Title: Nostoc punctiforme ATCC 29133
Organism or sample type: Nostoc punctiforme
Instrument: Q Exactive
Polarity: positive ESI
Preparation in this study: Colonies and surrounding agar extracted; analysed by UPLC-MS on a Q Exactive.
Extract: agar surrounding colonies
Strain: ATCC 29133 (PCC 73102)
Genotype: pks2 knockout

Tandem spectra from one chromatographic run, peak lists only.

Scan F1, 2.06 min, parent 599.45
599.446:999|597.428:145|92.039:70|516.825:66|107.967:66|526.791:53|282.901:44|524.787:38|483.794:35|508.891:33|394.387:33|529.272:32|517.816:32|213.260:31|111.050:29|510.769:28|90.977:28|97.004:25

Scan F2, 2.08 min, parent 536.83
299.060:999|495.796:451|167.054:358|485.810:264|300.062:253|467.801:233|415.035:192|107.967:185|428.852:163|477.793:143|92.039:102|446.863:77|359.027:74|496.805:70|301.058:67|416.032:67|282.905:65|239.094:63

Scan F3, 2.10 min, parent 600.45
600.451:999|516.823:590|107.967:337|526.779:276|518.797:267|472.820:227|90.977:226|300.914:225|86.096:220|554.778:220|512.793:218|540.780:210|537.767:190|313.737:185|482.516:181|55.048:178|392.947:174|100.875:142

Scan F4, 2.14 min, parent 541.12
541.118:999|428.851:447|466.820:392|452.827:380|430.849:337|446.863:279|429.851:131|448.865:105|476.821:102|107.967:100|500.847:82|282.905:72|369.976:72|472.822:71|477.814:69|478.812:67|459.812:63|471.316:62

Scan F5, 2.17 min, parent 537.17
299.061:999|428.852:709|446.864:545|167.055:369|495.795:320|467.800:266|300.061:251|485.812:240|107.967:211|415.037:192|282.903:155|301.058:145|359.025:107|300.914:100|281.049:76|469.796:61|91.057:59|416.036:58

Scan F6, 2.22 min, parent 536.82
299.060:999|167.055:307|300.060:298|467.801:282|485.813:279|495.796:246|446.863:202|415.035:196|107.967:189|428.854:178|301.060:127|344.976:120|359.028:120|223.064:119|91.058:114|416.036:110|239.095:108|513.805:101

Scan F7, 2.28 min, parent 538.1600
299.060:999|300.061:460|478.836:417|167.055:400|483.833:282|428.852:277|470.843:261|459.839:236|481.840:235|493.837:235|469.834:234|464.841:233|461.173:228|481.344:226|160.097:222|461.834:221|480.334:184|479.833:126

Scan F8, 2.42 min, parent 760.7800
232.927:999|234.960:879|218.983:809|250.938:602|216.949:501|241.999:360|84.960:320|92.039:245|220.980:216|219.985:117|235.962:87|239.965:87|218.949:84|255.941:84|372.941:81|602.803:80|718.124:77|257.976:76

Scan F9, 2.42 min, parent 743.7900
234.960:999|232.927:705|250.938:701|218.982:583|216.950:519|602.810:275|600.813:256|235.961:209|220.981:197|241.998:179|219.984:173|84.960:103|236.960:103|217.950:102|601.814:101|716.796:89|257.974:81|218.948:74

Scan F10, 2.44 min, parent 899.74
232.927:999|234.960:744|218.982:663|250.938:631|216.949:580|241.999:263|90.977:224|219.984:221|348.940:139|220.981:130|458.853:108|442.873:104|470.914:99|353.349:96|346.905:88|84.960:86|460.885:85|444.905:85

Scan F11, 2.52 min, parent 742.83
288.920:999|90.977:166|220.933:145|402.900:96|226.951:88|272.943:82|158.963:72|334.913:63|289.924:45|356.908:29|106.951:27|204.956:20

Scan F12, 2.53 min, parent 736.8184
288.920:999|350.890:941|90.977:632|220.933:414|418.878:414|226.950:326|158.963:242|304.894:182|334.913:168|272.943:120|242.924:104|106.950:82|464.871:75|402.900:72|282.903:51|351.894:50|122.924:46|204.956:42
